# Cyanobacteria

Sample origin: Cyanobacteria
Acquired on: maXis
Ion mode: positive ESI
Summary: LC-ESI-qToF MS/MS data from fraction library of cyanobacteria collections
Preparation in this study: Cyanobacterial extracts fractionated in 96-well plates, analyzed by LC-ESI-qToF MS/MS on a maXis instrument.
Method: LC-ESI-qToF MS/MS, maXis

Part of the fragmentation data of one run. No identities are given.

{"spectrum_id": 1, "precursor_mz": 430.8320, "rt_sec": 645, "ions": [[158.965,11],[182.895,8],[184.888,8],[226.950,100],[263.095,6],[345.891,8],[362.927,7],[415.258,8],[429.257,8],[429.321,13]]}

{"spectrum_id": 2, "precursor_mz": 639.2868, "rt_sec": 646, "ions": [[142.069,68],[151.037,47],[255.231,47],[283.263,100],[295.140,55],[341.189,51],[439.985,50],[569.309,78],[635.438,56],[636.471,53]]}

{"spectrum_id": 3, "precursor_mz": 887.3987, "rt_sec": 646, "ions": [[226.954,18],[441.303,18],[536.246,17],[548.242,15],[549.243,38],[591.256,33],[592.262,19],[608.263,23],[609.270,100],[610.271,24]]}

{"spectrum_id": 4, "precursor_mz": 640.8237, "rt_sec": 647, "ions": [[99.079,36],[150.131,33],[226.948,83],[227.058,34],[283.263,100],[311.297,58],[337.165,44],[507.787,32],[564.378,35],[603.367,51]]}

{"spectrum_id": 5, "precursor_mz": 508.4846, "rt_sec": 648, "ions": [[130.912,8],[226.953,12],[230.924,7],[254.300,9],[261.126,7],[271.320,8],[306.902,8],[437.243,12],[441.296,100],[442.302,28]]}

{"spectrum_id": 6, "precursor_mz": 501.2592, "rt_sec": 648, "ions": [[158.965,16],[184.892,10],[203.102,34],[226.952,100],[235.130,23],[319.217,13],[362.929,11],[363.926,15],[415.240,9],[437.233,10]]}

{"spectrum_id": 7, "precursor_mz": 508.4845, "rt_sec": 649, "ions": [[226.950,15],[270.316,22],[437.235,18],[441.295,100],[442.301,15],[443.294,13],[505.510,12],[506.352,12],[506.561,15],[508.488,13]]}

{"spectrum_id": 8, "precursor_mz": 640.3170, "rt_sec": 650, "ions": [[226.951,57],[255.233,60],[283.264,100],[311.285,88],[387.241,65],[397.224,60],[569.318,63],[575.436,60],[637.379,90],[638.672,60]]}

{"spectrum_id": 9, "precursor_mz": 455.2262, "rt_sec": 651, "ions": [[189.019,44],[229.235,45],[258.275,52],[373.246,47],[395.165,43],[413.265,48],[436.486,55],[452.204,77],[452.481,100],[453.486,77]]}

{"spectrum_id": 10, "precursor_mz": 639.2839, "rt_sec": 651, "ions": [[226.953,100],[235.158,42],[272.196,45],[273.192,45],[283.268,67],[363.934,41],[371.181,56],[430.913,46],[591.349,49],[637.369,62]]}

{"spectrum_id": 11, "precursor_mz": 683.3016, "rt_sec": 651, "ions": [[159.971,75],[243.122,71],[243.945,100],[267.131,71],[271.081,83],[278.105,80],[373.873,88],[374.890,83],[420.891,88],[529.336,86]]}

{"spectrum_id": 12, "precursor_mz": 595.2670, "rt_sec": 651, "ions": [[90.985,52],[173.077,76],[199.094,68],[226.956,96],[257.269,71],[305.154,52],[525.286,61],[553.459,100],[555.459,53],[579.486,57]]}

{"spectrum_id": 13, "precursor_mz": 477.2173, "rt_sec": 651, "ions": [[157.105,60],[253.878,53],[267.167,48],[270.979,55],[313.138,53],[341.927,47],[415.245,56],[461.448,47],[474.467,100],[475.401,69]]}

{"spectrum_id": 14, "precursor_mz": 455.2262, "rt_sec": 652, "ions": [[175.018,40],[228.234,35],[254.280,31],[315.160,27],[385.230,37],[452.479,100],[453.213,30],[453.297,50],[453.330,35],[453.486,37]]}

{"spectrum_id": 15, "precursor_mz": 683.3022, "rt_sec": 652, "ions": [[268.307,65],[273.110,68],[281.026,67],[311.296,65],[379.920,100],[447.896,86],[557.285,76],[597.410,76],[613.339,85],[679.497,90]]}

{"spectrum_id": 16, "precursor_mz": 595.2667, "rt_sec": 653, "ions": [[184.883,55],[226.951,100],[252.877,55],[362.920,77],[456.845,64],[554.461,72],[555.450,86],[578.582,60],[593.367,56],[593.426,57]]}

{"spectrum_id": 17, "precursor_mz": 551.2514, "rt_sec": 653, "ions": [[122.100,32],[203.107,55],[241.276,32],[259.130,73],[281.948,43],[481.260,100],[483.263,58],[494.569,33],[548.562,33],[549.333,62]]}

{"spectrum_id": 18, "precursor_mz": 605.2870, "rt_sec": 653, "ions": [[173.081,58],[225.074,86],[226.948,100],[265.967,61],[401.940,83],[433.257,69],[493.277,64],[494.273,78],[603.370,75],[603.445,56]]}

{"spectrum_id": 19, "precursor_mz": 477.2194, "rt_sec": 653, "ions": [[121.066,67],[155.151,67],[275.168,71],[420.357,58],[459.344,57],[474.140,74],[474.460,100],[475.267,68],[475.373,82],[475.467,73]]}

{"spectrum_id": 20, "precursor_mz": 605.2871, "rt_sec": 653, "ions": [[174.085,50],[179.073,81],[189.058,51],[197.978,61],[200.956,54],[225.078,100],[265.958,66],[469.924,57],[493.274,53],[603.397,56]]}

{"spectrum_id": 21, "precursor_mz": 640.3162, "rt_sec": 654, "ions": [[158.964,100],[216.116,40],[216.933,35],[284.272,44],[336.756,39],[362.928,35],[365.168,35],[399.255,35],[594.282,44],[621.366,35]]}

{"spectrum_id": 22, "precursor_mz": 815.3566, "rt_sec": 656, "ions": [[135.100,36],[158.971,43],[199.980,39],[226.950,100],[243.935,45],[376.947,47],[601.454,38],[676.506,43],[813.493,40],[813.735,44]]}

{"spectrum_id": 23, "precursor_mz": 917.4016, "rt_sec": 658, "ions": [[226.951,36],[430.916,39],[494.565,88],[495.571,100],[496.572,38],[503.245,36],[538.259,39],[565.238,34],[566.248,35],[639.280,85]]}

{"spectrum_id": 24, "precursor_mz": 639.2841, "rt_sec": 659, "ions": [[80.933,45],[158.969,89],[179.102,42],[226.951,100],[283.260,64],[311.295,58],[311.940,44],[569.310,52],[607.424,48],[635.431,52]]}

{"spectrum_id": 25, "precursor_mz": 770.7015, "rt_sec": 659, "ions": [[226.952,100],[265.963,23],[362.926,44],[430.913,35],[455.321,34],[498.898,39],[566.898,24],[634.873,46],[702.860,46],[768.480,22]]}

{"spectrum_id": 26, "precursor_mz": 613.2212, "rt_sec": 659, "ions": [[135.006,59],[158.968,55],[207.960,54],[266.960,62],[270.971,80],[273.243,59],[350.806,55],[379.929,51],[610.911,60],[611.435,100]]}

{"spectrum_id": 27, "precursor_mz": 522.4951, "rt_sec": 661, "ions": [[184.890,37],[185.892,25],[250.882,26],[337.141,28],[437.216,26],[437.253,29],[455.313,100],[456.323,53],[520.458,31],[520.579,47]]}

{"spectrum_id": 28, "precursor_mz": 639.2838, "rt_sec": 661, "ions": [[226.955,42],[255.238,42],[270.245,43],[283.265,100],[284.266,51],[329.237,42],[569.307,84],[574.300,43],[619.421,47],[637.522,60]]}

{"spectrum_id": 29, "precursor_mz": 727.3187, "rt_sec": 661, "ions": [[226.952,100],[252.883,65],[256.964,46],[286.856,45],[388.851,46],[431.117,48],[592.805,50],[685.434,82],[725.368,49],[725.766,53]]}

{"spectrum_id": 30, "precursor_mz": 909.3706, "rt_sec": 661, "ions": [[226.951,29],[494.566,100],[495.569,51],[555.231,10],[566.884,10],[581.214,12],[631.253,30],[632.250,11],[633.250,9],[905.594,9]]}

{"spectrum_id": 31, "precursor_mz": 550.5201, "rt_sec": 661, "ions": [[130.160,94],[274.112,66],[274.139,62],[332.891,67],[414.267,79],[465.251,90],[482.267,90],[534.558,88],[547.363,91],[548.573,100]]}

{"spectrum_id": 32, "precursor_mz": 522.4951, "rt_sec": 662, "ions": [[270.316,80],[388.853,21],[455.316,100],[456.321,56],[480.404,23],[485.795,21],[519.569,39],[520.250,22],[520.367,24],[520.579,62]]}

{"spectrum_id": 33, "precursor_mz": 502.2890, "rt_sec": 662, "ions": [[184.889,48],[226.953,100],[320.861,38],[388.856,32],[427.319,47],[434.312,32],[457.286,36],[497.181,33],[500.298,36],[500.522,37]]}

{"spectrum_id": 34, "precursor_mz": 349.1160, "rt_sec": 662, "ions": [[129.983,39],[195.209,43],[261.800,42],[307.144,53],[333.261,37],[347.142,43],[347.171,100]]}

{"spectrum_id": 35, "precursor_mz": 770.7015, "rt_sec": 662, "ions": [[158.964,45],[161.946,23],[226.951,100],[335.207,22],[362.928,33],[401.928,27],[430.914,97],[487.705,22],[498.904,62],[566.888,41]]}

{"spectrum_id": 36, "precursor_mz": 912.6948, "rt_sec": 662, "ions": [[226.951,6],[494.566,100],[495.568,57],[496.567,11],[537.249,7],[538.253,6],[631.250,11],[639.286,8],[909.544,11],[910.553,7]]}

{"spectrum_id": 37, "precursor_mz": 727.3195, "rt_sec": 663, "ions": [[226.947,67],[456.862,41],[590.076,43],[594.915,61],[663.406,42],[685.429,76],[686.449,100],[707.787,53],[723.502,47],[725.519,47]]}

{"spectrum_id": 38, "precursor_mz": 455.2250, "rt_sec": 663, "ions": [[184.890,64],[209.161,54],[252.879,100],[385.171,85],[413.190,49],[436.481,98],[449.267,61],[452.309,47],[453.214,49],[453.227,85]]}

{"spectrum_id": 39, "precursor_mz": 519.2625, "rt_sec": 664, "ions": [[263.131,39],[270.315,56],[342.135,39],[407.234,51],[441.295,42],[455.314,100],[485.290,40],[503.306,54],[517.197,34],[517.370,96]]}

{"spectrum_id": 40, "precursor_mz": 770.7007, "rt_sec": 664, "ions": [[158.964,16],[226.952,100],[320.859,17],[337.180,12],[362.926,18],[430.910,43],[494.569,18],[498.900,18],[566.893,31],[567.883,15]]}

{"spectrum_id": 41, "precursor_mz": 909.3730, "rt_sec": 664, "ions": [[158.963,10],[226.952,25],[430.912,9],[494.564,100],[495.567,45],[581.209,17],[631.247,24],[633.255,10],[634.876,16],[905.556,9]]}

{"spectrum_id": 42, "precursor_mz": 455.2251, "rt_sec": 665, "ions": [[184.894,46],[226.256,76],[314.189,44],[315.149,51],[371.162,57],[385.177,47],[413.263,45],[453.194,76],[453.252,46],[453.291,100]]}

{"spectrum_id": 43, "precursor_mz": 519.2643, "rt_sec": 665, "ions": [[226.950,37],[232.132,29],[270.313,41],[320.870,35],[407.237,48],[408.248,31],[441.306,42],[455.315,77],[485.790,28],[517.373,100]]}

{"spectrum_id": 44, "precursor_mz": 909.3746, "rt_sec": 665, "ions": [[226.952,26],[430.912,11],[480.547,8],[494.565,100],[495.566,44],[537.224,7],[581.215,10],[587.250,8],[631.249,20],[632.262,15]]}

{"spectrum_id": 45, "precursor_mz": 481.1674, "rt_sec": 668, "ions": [[188.102,18],[197.009,19],[280.101,21],[296.336,19],[432.911,19],[441.299,100],[442.302,27],[448.450,19],[468.772,23],[479.360,26]]}

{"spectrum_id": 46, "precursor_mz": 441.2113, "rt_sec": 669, "ions": [[438.234,7],[438.503,100],[439.507,72]]}

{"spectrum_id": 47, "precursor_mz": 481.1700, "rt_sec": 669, "ions": [[187.156,14],[378.918,13],[411.718,12],[412.118,20],[414.261,16],[441.297,100],[442.305,31],[478.787,12],[479.255,18],[479.319,15]]}

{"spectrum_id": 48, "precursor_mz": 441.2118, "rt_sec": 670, "ions": [[158.960,6],[371.171,6],[406.745,4],[437.241,6],[438.503,100],[439.241,9],[439.507,45]]}

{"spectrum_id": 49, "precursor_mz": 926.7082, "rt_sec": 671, "ions": [[226.953,8],[430.908,8],[494.563,100],[495.568,52],[496.570,11],[508.581,5],[522.593,4]]}

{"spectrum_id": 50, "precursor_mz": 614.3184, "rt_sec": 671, "ions": [[122.098,65],[226.948,100],[362.932,86],[390.184,72],[481.894,70],[576.885,69],[590.747,68],[610.315,77],[611.409,67],[611.932,95]]}

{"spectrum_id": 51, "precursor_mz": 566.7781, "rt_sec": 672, "ions": [[158.964,31],[219.078,12],[226.952,100],[265.966,14],[294.938,21],[362.922,47],[430.920,25],[522.573,18],[563.375,13],[564.630,14]]}

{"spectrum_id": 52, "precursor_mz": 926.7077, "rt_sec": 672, "ions": [[226.951,9],[243.937,5],[494.564,100],[495.565,48],[496.571,12],[498.895,4],[508.579,5],[509.583,6],[923.003,4]]}

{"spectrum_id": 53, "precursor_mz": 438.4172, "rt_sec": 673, "ions": [[214.250,97],[215.263,76],[263.250,75],[273.058,68],[300.964,69],[303.146,72],[371.163,100],[372.172,78],[382.357,79],[435.294,72]]}

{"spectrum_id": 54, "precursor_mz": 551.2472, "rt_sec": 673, "ions": [[294.239,8],[298.355,9],[441.206,13],[480.158,7],[481.261,16],[497.278,100],[498.280,40],[520.577,9],[548.569,8],[549.630,10]]}

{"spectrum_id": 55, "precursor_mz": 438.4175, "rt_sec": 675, "ions": [[158.962,43],[165.012,37],[216.928,42],[226.953,45],[286.312,48],[301.166,37],[369.192,35],[371.159,100],[389.177,38],[415.124,35]]}

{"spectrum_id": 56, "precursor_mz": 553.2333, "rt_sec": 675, "ions": [[199.095,6],[282.320,7],[441.215,8],[497.277,100],[498.280,28],[499.284,6],[550.625,18],[551.233,6],[551.353,25],[551.630,19]]}

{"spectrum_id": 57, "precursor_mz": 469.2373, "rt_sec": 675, "ions": [[191.148,33],[199.092,31],[242.289,31],[248.128,33],[265.962,100],[333.929,35],[352.799,31],[413.245,33],[466.532,87],[467.536,37]]}

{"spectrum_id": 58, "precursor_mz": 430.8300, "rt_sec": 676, "ions": [[127.152,8],[149.025,9],[150.131,5],[158.963,20],[226.951,100],[227.956,11],[311.290,8],[415.255,9],[428.281,7],[429.320,21]]}

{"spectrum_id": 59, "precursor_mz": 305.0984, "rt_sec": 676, "ions": [[231.167,36],[287.192,43],[301.690,39],[303.143,100],[303.198,50]]}

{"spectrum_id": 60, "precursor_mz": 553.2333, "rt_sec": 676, "ions": [[137.021,13],[197.976,10],[226.952,13],[497.277,54],[497.372,11],[498.358,10],[519.374,14],[550.629,34],[551.353,100],[551.632,53]]}
